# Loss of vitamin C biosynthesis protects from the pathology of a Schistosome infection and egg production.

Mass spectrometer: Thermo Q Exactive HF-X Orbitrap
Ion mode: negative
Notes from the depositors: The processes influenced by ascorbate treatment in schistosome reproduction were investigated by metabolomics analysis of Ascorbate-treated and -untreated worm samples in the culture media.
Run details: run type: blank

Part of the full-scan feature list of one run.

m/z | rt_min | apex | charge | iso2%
141.014 | 11.77 | 6.7e4 | - | -
154.998 | 11.77 | 6.2e4 | - | -
233.924 | 11.77 | 5.5e4 | - | -
141.020 | 11.79 | 5.7e4 | - | -
164.979 | 11.81 | 3.9e5 | 1 | -
155.071 | 11.81 | 6.4e4 | - | -
174.041 | 11.81 | 6.3e4 | - | -
156.067 | 11.81 | 5.0e4 | - | -
170.833 | 11.83 | 2.8e5 | - | -
168.836 | 11.83 | 2.0e5 | - | -
165.006 | 11.83 | 9.6e4 | - | -
155.038 | 11.83 | 8.2e4 | - | -
77.824 | 11.83 | 5.0e4 | - | -
165.011 | 11.83 | 4.9e4 | - | -
156.991 | 11.85 | 1.8e6 | - | -
137.967 | 11.85 | 7.7e4 | - | -
172.832 | 11.85 | 7.2e4 | - | -
491.163 | 11.85 | 5.0e4 | - | -
147.030 | 11.89 | 1.0e5 | - | -
143.021 | 11.89 | 7.2e4 | - | -
174.829 | 11.89 | 6.4e4 | - | -
283.192 | 11.89 | 6.2e4 | - | -
208.935 | 11.91 | 8.8e5 | - | -
470.895 | 11.91 | 5.5e4 | - | -
246.057 | 11.91 | 5.2e4 | - | -
139.975 | 11.91 | 4.9e4 | - | -
101.061 | 11.93 | 1.8e6 | - | -
232.979 | 11.93 | 3.6e5 | - | -
223.020 | 11.93 | 1.6e5 | - | -
255.226 | 11.93 | 1.6e5 | - | -
255.156 | 11.93 | 1.6e5 | - | -
326.188 | 11.93 | 7.0e4 | - | -
556.869 | 11.93 | 5.4e4 | - | -
183.103 | 11.93 | 5.1e4 | - | -
158.090 | 11.93 | 5.1e4 | - | -
165.058 | 11.95 | 5.2e5 | - | -
278.929 | 11.95 | 7.6e4 | - | -
272.894 | 11.95 | 5.9e4 | - | -
370.936 | 11.95 | 5.3e4 | - | -
164.979 | 11.96 | 5.3e5 | 1 | -
165.015 | 11.96 | 4.1e5 | - | -
286.912 | 11.96 | 1.4e5 | - | -
288.909 | 11.96 | 6.1e4 | - | -
173.009 | 11.96 | 5.9e4 | - | -
79.957 | 11.96 | 5.9e4 | - | -
127.897 | 11.96 | 5.4e4 | - | -
178.973 | 11.98 | 6.4e4 | - | -
99.045 | 11.98 | 5.5e4 | - | -
474.866 | 11.98 | 5.3e4 | - | -
255.226 | 12.00 | 1.5e5 | - | -
283.257 | 12.00 | 1.2e5 | - | -
344.958 | 12.00 | 9.8e4 | - | -
130.957 | 12.00 | 5.2e4 | - | -
112.004 | 12.00 | 4.8e4 | - | -
96.977 | 12.02 | 7.9e4 | - | -
141.013 | 12.02 | 5.2e4 | - | -
338.984 | 12.02 | 5.1e4 | - | -
180.088 | 12.02 | 4.8e4 | - | -
164.980 | 12.04 | 4.5e5 | - | -
121.005 | 12.04 | 1.6e5 | - | -
77.040 | 12.04 | 1.0e5 | - | -
154.966 | 12.04 | 1.0e5 | - | -
300.491 | 12.04 | 5.2e4 | - | -
311.296 | 12.04 | 5.1e4 | - | -
194.908 | 12.06 | 5.6e5 | - | -
255.237 | 12.08 | 5.0e5 | - | -
255.241 | 12.08 | 1.2e5 | - | -
119.037 | 12.08 | 1.1e5 | - | -
228.105 | 12.08 | 5.6e4 | - | -
434.928 | 12.08 | 5.5e4 | - | -
272.098 | 12.08 | 5.3e4 | - | -
101.061 | 12.10 | 1.7e6 | - | -
194.902 | 12.10 | 3.4e5 | - | -
255.310 | 12.10 | 1.7e5 | - | -
282.208 | 12.10 | 7.1e4 | - | -
352.105 | 12.10 | 6.0e4 | - | -
132.030 | 12.10 | 4.9e4 | - | -
194.957 | 12.12 | 3.0e5 | - | -
89.026 | 12.12 | 1.5e5 | - | -
165.033 | 12.12 | 9.2e4 | - | -
275.880 | 12.12 | 8.8e4 | - | -
238.109 | 12.12 | 7.7e4 | - | -
194.921 | 12.12 | 6.7e4 | - | -
165.035 | 12.12 | 6.6e4 | - | -
165.007 | 12.12 | 6.4e4 | - | -
145.101 | 12.12 | 5.9e4 | - | -
199.098 | 12.12 | 5.6e4 | - | -
195.957 | 12.12 | 5.1e4 | - | -
77.870 | 12.12 | 4.9e4 | - | -
165.023 | 12.14 | 2.8e5 | - | -
165.015 | 12.14 | 2.1e5 | - | -
351.860 | 12.14 | 1.3e5 | - | -
165.031 | 12.14 | 1.1e5 | - | -
165.007 | 12.14 | 9.9e4 | - | -
116.933 | 12.14 | 9.3e4 | - | -
194.890 | 12.14 | 7.0e4 | - | -
217.854 | 12.14 | 5.6e4 | - | -
428.838 | 12.14 | 5.5e4 | - | -
283.029 | 12.14 | 5.0e4 | - | -
114.934 | 12.16 | 8.5e5 | - | -
194.857 | 12.16 | 2.6e5 | - | -
195.910 | 12.16 | 2.3e5 | - | -
116.953 | 12.16 | 2.1e5 | - | -
116.906 | 12.16 | 1.8e5 | - | -
313.186 | 12.16 | 1.6e5 | - | -
194.900 | 12.16 | 1.4e5 | - | -
155.038 | 12.16 | 7.0e4 | - | -
270.216 | 12.16 | 4.9e4 | - | -
117.929 | 12.18 | 1.8e6 | - | -
227.101 | 12.18 | 6.2e5 | - | -
99.926 | 12.18 | 3.2e5 | - | -
194.911 | 12.18 | 1.8e5 | - | -
316.890 | 12.18 | 1.2e5 | - | -
165.067 | 12.18 | 6.9e4 | - | -
195.855 | 12.18 | 6.6e4 | - | -
239.140 | 12.18 | 5.8e4 | - | -
225.390 | 12.20 | 1.3e5 | - | -
274.888 | 12.20 | 1.0e5 | - | -
265.945 | 12.20 | 9.7e4 | - | -
118.927 | 12.21 | 4.7e5 | - | -
216.854 | 12.21 | 2.7e5 | - | -
194.912 | 12.21 | 2.5e5 | - | -
194.915 | 12.21 | 1.1e5 | - | -
194.989 | 12.21 | 6.6e4 | - | -
194.896 | 12.21 | 6.3e4 | - | -
192.915 | 12.21 | 6.0e4 | - | -
194.885 | 12.21 | 5.1e4 | - | -
136.892 | 12.23 | 1.2e6 | - | -
274.880 | 12.23 | 3.5e5 | - | -
294.831 | 12.23 | 2.5e5 | 1 | -
158.939 | 12.23 | 1.0e5 | - | -
159.893 | 12.23 | 8.0e4 | - | -
300.493 | 12.23 | 6.4e4 | - | -
177.903 | 12.23 | 5.5e4 | - | -
109.942 | 12.23 | 4.9e4 | - | -
273.883 | 12.25 | 1.2e6 | - | -
264.945 | 12.25 | 1.1e6 | 1 | -
350.861 | 12.25 | 5.1e5 | - | -
135.895 | 12.25 | 4.2e5 | - | -
165.015 | 12.25 | 3.0e5 | - | -
270.889 | 12.25 | 2.8e5 | - | -
137.892 | 12.25 | 1.8e5 | - | -
132.900 | 12.25 | 1.7e5 | - | -
115.921 | 12.25 | 1.3e5 | - | -
137.996 | 12.25 | 1.3e5 | - | -
352.858 | 12.25 | 6.7e4 | - | -
192.023 | 12.25 | 6.0e4 | - | -
243.075 | 12.25 | 5.0e4 | - | -
117.929 | 12.27 | 1.8e6 | 1 | -
176.895 | 12.27 | 2.3e5 | - | -
116.952 | 12.27 | 2.2e5 | - | -
193.911 | 12.27 | 1.2e5 | - | -
205.054 | 12.27 | 7.5e4 | - | -
96.977 | 12.27 | 7.3e4 | - | -
556.869 | 12.27 | 6.8e4 | - | -
283.192 | 12.27 | 6.8e4 | - | -
233.155 | 12.27 | 6.4e4 | - | -
123.009 | 12.27 | 5.6e4 | - | -
165.058 | 12.29 | 2.9e5 | - | -
203.057 | 12.29 | 1.3e5 | - | -
291.027 | 12.29 | 5.4e4 | - | -
154.087 | 12.29 | 5.2e4 | - | -
220.914 | 12.29 | 5.0e4 | - | -
302.948 | 12.31 | 7.6e4 | - | -
116.934 | 12.31 | 6.6e4 | - | -
225.391 | 12.33 | 1.4e5 | - | -
194.898 | 12.33 | 9.3e4 | - | -
200.961 | 12.33 | 6.5e4 | - | -
290.894 | 12.35 | 9.3e4 | - | -
194.908 | 12.37 | 6.2e5 | - | -
76.970 | 12.37 | 1.6e5 | - | -
255.225 | 12.37 | 1.3e5 | - | -
119.032 | 12.37 | 1.1e5 | - | -
97.029 | 12.37 | 5.2e4 | - | -
134.895 | 12.39 | 1.8e6 | - | -
194.903 | 12.39 | 3.4e5 | - | -
391.021 | 12.39 | 9.0e4 | - | -
141.056 | 12.39 | 5.7e4 | - | -
124.004 | 12.39 | 5.6e4 | - | -
121.005 | 12.41 | 9.4e4 | - | -
139.007 | 12.43 | 9.4e4 | - | -
255.159 | 12.44 | 1.3e5 | - | -
257.925 | 12.44 | 6.9e4 | - | -
101.061 | 12.46 | 1.8e6 | - | -
263.013 | 12.46 | 8.2e4 | - | -
151.061 | 12.46 | 6.7e4 | - | -
144.067 | 12.46 | 6.1e4 | - | -
252.944 | 12.46 | 5.4e4 | - | -
305.023 | 12.46 | 5.4e4 | - | -
147.030 | 12.48 | 1.1e5 | - | -
225.391 | 12.48 | 1.1e5 | - | -
203.023 | 12.48 | 8.0e4 | - | -
234.976 | 12.48 | 6.4e4 | - | -
341.192 | 12.50 | 6.7e4 | - | -
158.090 | 12.50 | 5.8e4 | - | -
270.216 | 12.50 | 5.2e4 | - | -
156.991 | 12.52 | 1.7e6 | - | -
134.895 | 12.52 | 1.1e6 | - | -
165.015 | 12.52 | 2.9e5 | - | -
94.993 | 12.52 | 2.8e5 | - | -
156.078 | 12.52 | 6.5e4 | - | -
231.063 | 12.54 | 1.2e5 | - | -
141.049 | 12.54 | 7.3e4 | - | -
151.040 | 12.54 | 4.9e4 | - | -
131.082 | 12.56 | 7.8e5 | - | -
283.177 | 12.56 | 6.9e4 | - | -
174.101 | 12.56 | 6.3e4 | - | -
167.058 | 12.56 | 5.5e4 | - | -
137.967 | 12.56 | 5.3e4 | - | -
101.061 | 12.58 | 1.7e6 | - | -
178.060 | 12.58 | 8.8e4 | - | -
176.895 | 12.58 | 8.0e4 | - | -
155.037 | 12.58 | 7.9e4 | - | -
277.090 | 12.58 | 7.5e4 | - | -
164.012 | 12.58 | 5.5e4 | - | -
165.059 | 12.60 | 3.9e5 | - | -
195.086 | 12.60 | 8.3e4 | - | -
228.205 | 12.60 | 6.9e4 | - | -
183.103 | 12.60 | 5.0e4 | - | -
165.057 | 12.62 | 1.4e5 | - | -
233.155 | 12.62 | 5.2e4 | - | -
369.198 | 12.64 | 6.3e4 | - | -
311.296 | 12.64 | 5.9e4 | - | -
165.032 | 12.64 | 5.2e4 | - | -
178.972 | 12.64 | 5.2e4 | - | -
262.976 | 12.64 | 4.9e4 | - | -
164.981 | 12.66 | 3.7e5 | - | -
165.060 | 12.66 | 3.4e5 | - | -
235.954 | 12.66 | 1.6e5 | - | -
140.986 | 12.66 | 9.1e4 | - | -
154.967 | 12.66 | 7.4e4 | - | -
337.111 | 12.66 | 6.2e4 | - | -
389.892 | 12.66 | 5.7e4 | - | -
233.060 | 12.66 | 5.0e4 | - | -
194.913 | 12.68 | 8.1e4 | - | -
282.252 | 12.68 | 7.5e4 | - | -
141.013 | 12.68 | 6.4e4 | - | -
293.063 | 12.68 | 5.7e4 | - | -
416.962 | 12.68 | 5.5e4 | - | -
233.924 | 12.68 | 5.3e4 | - | -
239.140 | 12.68 | 5.1e4 | - | -
246.057 | 12.68 | 5.1e4 | - | -
156.991 | 12.69 | 1.7e6 | - | -
115.040 | 12.69 | 4.3e5 | - | -
271.082 | 12.69 | 7.5e4 | - | -
165.015 | 12.71 | 2.9e5 | - | -
194.900 | 12.71 | 9.7e4 | - | -
194.912 | 12.71 | 7.0e4 | - | -
174.829 | 12.71 | 5.3e4 | - | -
96.977 | 12.73 | 6.5e4 | - | -
158.127 | 12.75 | 5.2e4 | - | -
223.029 | 12.77 | 1.0e5 | - | -
178.973 | 12.77 | 5.7e4 | - | -
132.030 | 12.77 | 5.5e4 | - | -
550.861 | 12.77 | 5.0e4 | - | -
352.925 | 12.79 | 1.4e5 | - | -
278.929 | 12.79 | 6.7e4 | - | -
165.041 | 12.79 | 6.1e4 | - | -
438.900 | 12.79 | 5.7e4 | - | -
137.987 | 12.79 | 5.6e4 | - | -
137.967 | 12.79 | 5.2e4 | - | -
101.061 | 12.81 | 1.7e6 | - | -
76.970 | 12.81 | 1.7e5 | - | -
282.208 | 12.81 | 6.8e4 | - | -
199.098 | 12.81 | 5.3e4 | - | -
127.897 | 12.81 | 4.8e4 | - | -
101.061 | 12.83 | 1.7e6 | - | -
78.959 | 12.83 | 1.6e5 | - | -
99.009 | 12.83 | 1.3e5 | - | -
176.895 | 12.83 | 9.1e4 | - | -
165.023 | 12.87 | 2.4e5 | - | -
142.996 | 12.87 | 1.8e5 | - | -
130.957 | 12.87 | 6.3e4 | - | -
96.977 | 12.89 | 5.9e4 | - | -
283.176 | 12.91 | 8.2e4 | - | -
263.013 | 12.91 | 7.7e4 | - | -
241.181 | 12.91 | 5.9e4 | - | -
140.986 | 12.92 | 9.1e4 | - | -
155.071 | 12.92 | 7.4e4 | - | -
174.962 | 12.92 | 4.9e4 | - | -
158.046 | 12.92 | 4.9e4 | - | -
166.054 | 12.94 | 7.5e5 | - | -
174.829 | 12.94 | 7.4e4 | - | -
159.030 | 12.94 | 6.6e4 | - | -
234.976 | 12.94 | 6.5e4 | - | -
141.056 | 12.94 | 6.0e4 | - | -
211.134 | 12.94 | 5.6e4 | - | -
155.947 | 12.96 | 6.7e4 | - | -
96.977 | 12.96 | 5.5e4 | - | -
286.912 | 12.98 | 1.7e5 | - | -
158.090 | 12.98 | 5.2e4 | - | -
194.901 | 13.00 | 6.8e4 | - | -
116.960 | 13.00 | 5.5e4 | - | -
124.004 | 13.00 | 5.3e4 | - | -
283.257 | 13.02 | 9.4e4 | - | -
228.205 | 13.02 | 6.0e4 | - | -
254.961 | 13.02 | 5.5e4 | - | -
165.015 | 13.04 | 2.6e5 | - | -
155.038 | 13.04 | 8.0e4 | - | -
77.040 | 13.06 | 8.9e4 | - | -
156.991 | 13.08 | 1.8e6 | - | -
208.935 | 13.08 | 9.5e5 | - | -
426.961 | 13.08 | 5.1e4 | - | -
137.004 | 13.10 | 1.5e6 | - | -
99.006 | 13.10 | 8.6e5 | - | -
164.980 | 13.10 | 5.2e5 | - | -
165.015 | 13.10 | 3.1e5 | - | -
76.970 | 13.10 | 1.8e5 | - | -
114.936 | 13.10 | 1.7e5 | - | -
90.010 | 13.12 | 7.1e4 | - | -
115.921 | 13.12 | 6.8e4 | - | -
183.103 | 13.12 | 5.0e4 | - | -
99.009 | 13.14 | 1.4e5 | - | -
137.996 | 13.14 | 1.1e5 | - | -
101.062 | 13.14 | 1.0e5 | - | -
167.071 | 13.14 | 5.4e4 | - | -
77.040 | 13.16 | 7.7e4 | - | -
76.970 | 13.18 | 1.6e5 | - | -
141.019 | 13.18 | 5.8e4 | - | -
370.881 | 13.19 | 2.1e5 | 1 | -
101.025 | 13.21 | 5.4e5 | - | -
225.393 | 13.21 | 8.1e4 | - | -
233.924 | 13.21 | 7.0e4 | - | -
283.355 | 13.21 | 6.2e4 | - | -
169.993 | 13.21 | 5.9e4 | - | -
132.030 | 13.21 | 5.3e4 | - | -
200.912 | 13.21 | 5.0e4 | - | -
165.060 | 13.23 | 2.5e5 | - | -
178.972 | 13.23 | 6.9e4 | - | -
194.855 | 13.25 | 7.8e4 | - | -
234.872 | 13.25 | 5.9e4 | - | -
572.843 | 13.27 | 8.2e4 | - | -
265.148 | 13.27 | 7.8e4 | - | -
220.887 | 13.27 | 6.0e4 | - | -
181.014 | 13.29 | 5.6e4 | - | -
116.952 | 13.29 | 5.2e4 | - | -
137.004 | 13.31 | 1.5e6 | 1 | 7
172.970 | 13.31 | 3.7e5 | - | -
125.900 | 13.31 | 1.4e5 | - | -
114.980 | 13.31 | 1.1e5 | - | -
155.038 | 13.31 | 8.2e4 | - | -
77.040 | 13.31 | 8.2e4 | - | -
158.950 | 13.31 | 7.6e4 | - | -
96.977 | 13.31 | 6.1e4 | - | -
179.059 | 13.31 | 5.8e4 | - | -
127.897 | 13.31 | 5.3e4 | - | -
138.987 | 13.31 | 5.1e4 | - | -
374.961 | 13.33 | 6.0e4 | - | -
119.038 | 13.33 | 5.7e4 | - | -
158.082 | 13.33 | 5.5e4 | - | -
292.904 | 13.33 | 4.8e4 | - | -
168.989 | 13.35 | 1.6e6 | - | -
121.039 | 13.35 | 1.1e5 | - | -
131.071 | 13.35 | 1.0e5 | - | -
209.934 | 13.35 | 1.0e5 | - | -
154.966 | 13.35 | 8.6e4 | - | -
410.928 | 13.35 | 6.6e4 | - | -
132.946 | 13.35 | 4.9e4 | - | -
225.393 | 13.37 | 1.1e5 | - | -
261.017 | 13.37 | 5.4e4 | - | -
101.061 | 13.39 | 1.8e6 | - | -
286.974 | 13.39 | 5.8e4 | - | -
141.019 | 13.39 | 5.5e4 | - | -
178.972 | 13.39 | 5.5e4 | - | -
534.887 | 13.39 | 5.3e4 | - | -
302.891 | 13.39 | 5.1e4 | - | -
246.057 | 13.41 | 5.8e4 | - | -
237.871 | 13.41 | 5.1e4 | - | -
255.225 | 13.43 | 1.5e5 | - | -
147.030 | 13.43 | 8.5e4 | - | -
283.354 | 13.43 | 7.8e4 | - | -
550.861 | 13.43 | 6.5e4 | - | -
116.972 | 13.45 | 2.2e5 | - | -
272.098 | 13.45 | 5.0e4 | - | -
199.098 | 13.46 | 5.1e4 | - | -
101.061 | 13.48 | 1.8e6 | - | -
283.176 | 13.48 | 9.6e4 | - | -
282.252 | 13.48 | 5.7e4 | - | -
141.056 | 13.50 | 5.5e4 | - | -
155.037 | 13.52 | 7.6e4 | - | -
288.909 | 13.52 | 7.3e4 | - | -
121.005 | 13.54 | 1.1e5 | - | -
165.006 | 13.54 | 7.0e4 | - | -
102.020 | 13.56 | 1.7e5 | - | -
165.027 | 13.56 | 4.8e4 | - | -
156.991 | 13.58 | 1.9e6 | - | -
101.025 | 13.58 | 5.2e5 | - | -
109.942 | 13.58 | 6.2e4 | - | -
123.020 | 13.58 | 4.9e4 | - | -
242.967 | 13.58 | 4.9e4 | - | -
101.061 | 13.60 | 1.6e6 | - | -
300.492 | 13.60 | 5.4e4 | - | -
328.925 | 13.64 | 8.5e5 | 1 | -
255.229 | 13.64 | 2.6e5 | - | -
556.869 | 13.64 | 7.2e4 | - | -
392.918 | 13.64 | 5.5e4 | - | -
101.061 | 13.66 | 1.8e6 | - | -
255.308 | 13.66 | 1.6e5 | - | -
283.257 | 13.66 | 1.1e5 | - | -
147.030 | 13.66 | 8.2e4 | - | -
